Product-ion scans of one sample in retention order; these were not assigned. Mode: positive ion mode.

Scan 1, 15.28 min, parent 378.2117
m/z (Th)     I
95.075       6
97.054       21
99.046       27
109.061      6
111.082      17
113.018      18
115.110      22
123.090      16
125.061      6
141.051      18
156.984      19
159.145      7
231.122      7
248.179      24
290.287      6
301.151      6
318.165      11
343.130      12
359.274      6
360.249      59
361.246      35
378.208      100

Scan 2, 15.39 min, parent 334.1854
m/z (Th)     I
97.059       28
99.097       22
101.118      26
109.021      16
111.095      17
113.091      20
115.089      17
123.128      10
141.090      11
157.115      28
167.129      18
169.072      28
171.127      28
215.178      19
257.092      10
271.206      9
274.228      19
288.226      14
299.221      16
306.274      9
316.187      89
317.187      100

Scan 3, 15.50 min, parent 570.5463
m/z (Th)     I
135.145      8
149.126      5
207.151      5
225.205      47
272.308      100
328.390      18
496.597      14
552.406      7
553.490      24

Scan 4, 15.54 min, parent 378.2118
m/z (Th)     I
97.099       47
99.075       50
113.099      30
115.065      47
123.143      21
137.160      11
141.128      38
155.141      13
157.160      30
159.065      12
231.272      11
248.257      35
289.304      12
315.193      10
318.200      22
320.295      10
327.304      10
342.372      19
343.266      30
360.267      72
361.281      100
369.409      47

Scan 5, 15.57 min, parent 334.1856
m/z (Th)     I
97.048       29
99.114       21
109.113      27
111.079      18
113.111      20
114.973      26
123.123      14
125.002      9
131.035      12
141.097      9
149.075      25
157.013      24
169.148      33
171.202      18
204.066      9
271.027      16
276.130      11
298.294      19
299.223      23
306.282      12
316.237      97
317.184      100

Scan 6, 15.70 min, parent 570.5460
m/z (Th)     I
137.164      5
225.211      50
272.326      100
328.350      22
371.316      6
496.586      13
514.627      5
535.472      5
552.425      12
553.472      58

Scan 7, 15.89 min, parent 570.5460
m/z (Th)     I
135.120      7
225.232      45
271.323      6
272.328      100
328.380      16
496.575      14
513.297      4
514.352      27
553.490      5

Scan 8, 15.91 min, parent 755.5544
m/z (Th)     I
125.000      3
184.073      100
185.077      11
570.546      28

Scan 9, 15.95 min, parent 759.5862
m/z (Th)     I
123.078      4
181.083      7
184.073      100
185.077      14
221.086      6
281.050      6
299.062      11
311.150      5
477.021      4
487.322      6
507.031      5
524.311      8
640.445      9
642.778      5
654.408      7

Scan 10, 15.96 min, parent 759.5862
m/z (Th)     I
184.020      53
281.103      61
282.141      28
283.093      24
429.183      26
430.153      38
502.355      25
503.243      70
504.223      51
524.344      35
573.583      27
601.451      29
618.861      56
619.633      40
629.408      74
640.586      24
699.470      100
700.486      98
701.584      71
729.732      44
741.665      97
742.633      61

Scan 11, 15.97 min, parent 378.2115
m/z (Th)     I
97.119       44
99.064       50
101.064      28
111.069      30
113.054      34
115.127      57
123.164      25
125.039      15
141.077      36
142.092      17
157.028      29
171.179      11
195.134      11
231.048      16
248.146      37
318.218      32
320.333      14
343.232      24
349.309      27
360.273      79
361.154      100
369.848      12

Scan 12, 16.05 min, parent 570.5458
m/z (Th)     I
137.182      5
149.181      7
225.214      40
254.322      22
272.326      100
328.353      17
496.578      13
553.370      7

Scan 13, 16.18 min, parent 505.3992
m/z (Th)     I
263.224      2
284.958      3
319.239      3
335.295      3
361.199      3
375.296      5
417.399      5
429.357      2
431.292      4
443.365      6
445.179      12
446.222      4
447.302      6
459.436      4
461.367      3
469.477      5
470.380      4
486.772      6
487.427      42
488.301      17
496.907      6
505.394      100

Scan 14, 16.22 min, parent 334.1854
m/z (Th)     I
99.095       21
101.121      30
113.085      24
115.029      35
121.046      8
123.090      18
139.019      8
141.153      10
149.161      17
151.089      13
157.201      18
167.109      13
169.192      30
171.146      20
204.112      10
215.186      28
271.176      14
275.093      9
288.275      8
299.175      16
316.215      59
317.145      100

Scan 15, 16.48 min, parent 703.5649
m/z (Th)     I
184.047      100
185.041      24
186.016      8
684.536      6
685.599      12

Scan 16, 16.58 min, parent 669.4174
m/z (Th)     I
195.139      19
223.120      12
235.219      11
251.181      13
307.200      16
311.276      44
312.289      27
393.251      11
399.460      12
409.330      26
425.305      34
437.409      11
481.307      13
539.339      46
549.692      15
581.569      20
595.435      19
609.566      20
611.496      100
625.663      14
651.611      58
652.518      16

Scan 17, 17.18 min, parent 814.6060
m/z (Th)     I
146.982      44
184.073      38
190.246      2
200.866      2
269.930      3
320.340      2
381.652      3
425.238      2
462.179      2
490.493      3
513.231      3
609.486      21
613.098      2
631.469      100
713.390      2
755.462      12

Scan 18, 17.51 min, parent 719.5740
m/z (Th)     I
184.059      100
595.521      17
701.606      18

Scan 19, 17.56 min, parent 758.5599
m/z (Th)     I
184.090      100
185.065      20
186.088      6

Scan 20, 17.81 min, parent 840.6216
m/z (Th)     I
184.127      10
333.207      6
500.478      10
502.255      8
586.241      7
599.541      9
612.465      5
629.597      9
638.060      5
652.444      5
657.574      21
710.540      9
780.652      21
781.552      100
782.612      62
794.637      6
804.637      7
805.478      8
808.604      7
822.746      39
823.706      12
840.630      83

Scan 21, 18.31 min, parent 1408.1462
m/z (Th)     I
685.592      2
686.602      3
703.730      85
704.616      100
705.557      18
717.650      4
718.654      4
886.761      55
887.665      77
888.575      20

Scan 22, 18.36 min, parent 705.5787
m/z (Th)     I
125.000      3
184.073      100
185.077      25
186.078      10

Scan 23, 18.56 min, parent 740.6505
m/z (Th)     I
184.030      100
185.052      24
186.068      8
599.588      6
710.825      11
722.736      17

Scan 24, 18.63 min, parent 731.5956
m/z (Th)     I
184.070      100
185.051      22
186.133      8
713.705      17

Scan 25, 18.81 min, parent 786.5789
m/z (Th)     I
125.000      4
184.073      100
185.077      40
186.078      38
187.081      8
645.485      5

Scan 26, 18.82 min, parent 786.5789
m/z (Th)     I
184.046      100
185.054      40
186.052      33
187.096      7
645.564      22
663.635      3
743.543      25

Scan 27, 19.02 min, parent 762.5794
m/z (Th)     I
125.000      4
184.073      100
185.077      40
186.078      42
187.081      10

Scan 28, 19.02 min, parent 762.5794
m/z (Th)     I
184.025      100
185.017      52
186.015      53
187.038      13

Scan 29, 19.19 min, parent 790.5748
m/z (Th)     I
184.065      100
478.336      5
480.413      2
502.348      7
504.334      4
550.357      13
649.571      39
650.443      4
662.629      11

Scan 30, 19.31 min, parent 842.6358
m/z (Th)     I
117.908      3
146.982      29
167.172      3
178.158      3
184.073      75
390.327      3
392.061      3
525.844      3
637.518      18
659.501      100
688.933      3
694.899      3
720.180      3
783.485      13

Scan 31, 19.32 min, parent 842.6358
m/z (Th)     I
184.085      3
659.589      13
783.535      100
784.629      49

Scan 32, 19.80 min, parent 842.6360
m/z (Th)     I
184.055      14
458.428      11
504.383      3
550.526      4
701.167      11
767.810      5
775.997      2
782.747      11
783.613      70
784.769      100
790.634      2
815.807      3
818.775      4
824.604      8
825.758      4
834.087      6

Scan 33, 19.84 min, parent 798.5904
m/z (Th)     I
184.101      100
185.044      16
186.128      3
738.621      3
739.629      2
754.696      6
755.579      3

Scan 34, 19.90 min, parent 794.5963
m/z (Th)     I
184.072      100
185.034      15
526.388      4
527.359      6
611.514      6
735.539      33

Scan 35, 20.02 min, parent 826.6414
m/z (Th)     I
184.073      29
198.189      4
462.542      11
463.463      9
464.449      18
621.309      4
643.485      4
678.570      7
687.081      10
728.600      6
738.571      5
766.656      12
767.643      96
768.681      100
773.688      6
790.815      14
791.649      14
794.652      9
797.023      4
806.695      5
808.692      13
809.627      9

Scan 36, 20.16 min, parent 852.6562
m/z (Th)     I
490.581      7
506.560      5
537.357      6
579.631      7
585.662      7
701.398      5
702.059      7
724.094      5
734.838      8
735.665      46
791.725      5
792.606      31
793.683      100
794.687      65
795.708      8
817.182      9
817.967      5
830.114      6
834.329      13
835.377      18
837.622      6
852.665      48

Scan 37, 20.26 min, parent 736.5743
m/z (Th)     I
125.000      3
184.073      100
185.077      24
186.078      10

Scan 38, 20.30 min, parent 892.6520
m/z (Th)     I
760.662      14
761.681      73
832.651      3
833.671      7
834.696      100
874.848      4

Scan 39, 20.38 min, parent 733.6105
m/z (Th)     I
184.073      100
185.077      25
186.077      10

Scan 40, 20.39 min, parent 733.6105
m/z (Th)     I
184.087      100
185.070      29
186.058      12
715.687      18

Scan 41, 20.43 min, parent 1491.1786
m/z (Th)     I
713.689      2
731.725      54
732.716      40
745.740      3
746.724      2
760.708      74
761.692      57
774.711      8
775.719      7
943.787      100
944.773      95
1433.340     2

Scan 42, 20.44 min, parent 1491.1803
m/z (Th)     I
731.696      50
745.724      4
760.701      69
774.685      8
943.719      100

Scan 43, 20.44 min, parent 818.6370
m/z (Th)     I
184.078      19
478.382      2
676.996      2
690.075      3
758.684      4
759.686      21
760.615      100
818.643      2

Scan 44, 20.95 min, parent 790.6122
m/z (Th)     I
125.000      4
184.073      100
185.077      43
186.078      44
187.081      9

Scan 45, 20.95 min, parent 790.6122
m/z (Th)     I
184.083      100
185.057      40
186.058      32
187.091      5

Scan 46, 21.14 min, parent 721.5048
m/z (Th)     I
101.039      5
120.993      4
158.197      4
184.073      100
185.077      19
280.301      11
283.856      5
334.133      5
456.263      4

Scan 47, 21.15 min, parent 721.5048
m/z (Th)     I
184.126      100
185.184      14
186.162      4
283.222      4
384.437      3
393.356      4
406.254      3
457.358      5
495.839      4
507.500      6
519.327      3
548.412      4
580.799      5
596.719      4
597.660      19
627.548      5
643.683      3
659.606      3
661.822      18
663.758      23
665.434      3
703.743      10

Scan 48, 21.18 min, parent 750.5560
m/z (Th)     I
125.000      3
146.982      14
184.073      100
185.077      24
186.077      8
387.289      5
604.535      3
626.520      5

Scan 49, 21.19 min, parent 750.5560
m/z (Th)     I
184.053      95
185.032      18
186.077      3
359.366      4
361.410      3
364.325      13
387.374      5
390.391      20
392.302      13
603.659      2
604.640      4
609.658      5
625.571      100
626.605      87
663.559      7
706.618      7
707.597      7
732.683      7

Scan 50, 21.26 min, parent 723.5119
m/z (Th)     I
184.126      7
185.162      4
186.153      5
576.664      2
577.625      3
598.634      8
599.645      26
603.682      9
625.554      100
663.591      13
664.576      31
694.483      3
705.483      13
706.614      6

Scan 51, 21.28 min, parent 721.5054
m/z (Th)     I
125.000      2
184.073      100
185.077      27
186.078      16

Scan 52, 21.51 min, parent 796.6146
m/z (Th)     I
184.081      100
185.037      15
509.440      2
526.385      5
527.368      8
736.712      3
737.595      10

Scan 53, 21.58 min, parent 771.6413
m/z (Th)     I
184.073      100
185.048      3
711.649      14
712.645      4
753.737      13

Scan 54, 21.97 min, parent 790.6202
m/z (Th)     I
184.107      100
185.039      16
186.069      2
747.557      10

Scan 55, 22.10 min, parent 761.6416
m/z (Th)     I
184.051      100
185.060      26
186.099      9
743.762      17

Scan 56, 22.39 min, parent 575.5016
m/z (Th)     I
121.099      1
135.093      2
147.140      1
149.115      2
161.101      1
163.170      2
177.173      1
189.167      1
221.215      1
237.241      2
239.240      5
245.220      6
263.226      11
301.209      2
313.299      16
319.261      21
335.251      1
339.318      3
483.513      1
501.476      4
519.463      1
575.498      100

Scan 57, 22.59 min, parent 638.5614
m/z (Th)     I
283.291      12
311.291      16
337.321      10
338.313      12
339.286      20
340.314      15
341.387      13
582.256      6
602.709      4
603.578      97
604.226      2
620.572      12
621.602      100

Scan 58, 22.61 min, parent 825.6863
m/z (Th)     I
184.075      100
185.044      6
642.605      3
765.712      14
766.658      22
795.511      7
796.417      8
807.791      15

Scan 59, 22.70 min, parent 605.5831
m/z (Th)     I
299.295      63
300.272      3
346.370      54
569.696      4
570.610      68
586.666      3
588.019      14
588.624      100
589.257      4

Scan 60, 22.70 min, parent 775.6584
m/z (Th)     I
184.047      100
185.027      20
186.038      4
756.714      15
757.692      9

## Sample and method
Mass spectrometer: LTQ Velos ETD
Run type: pooled QC
Method: LC-MS/MS lipidomics positive mode
Project: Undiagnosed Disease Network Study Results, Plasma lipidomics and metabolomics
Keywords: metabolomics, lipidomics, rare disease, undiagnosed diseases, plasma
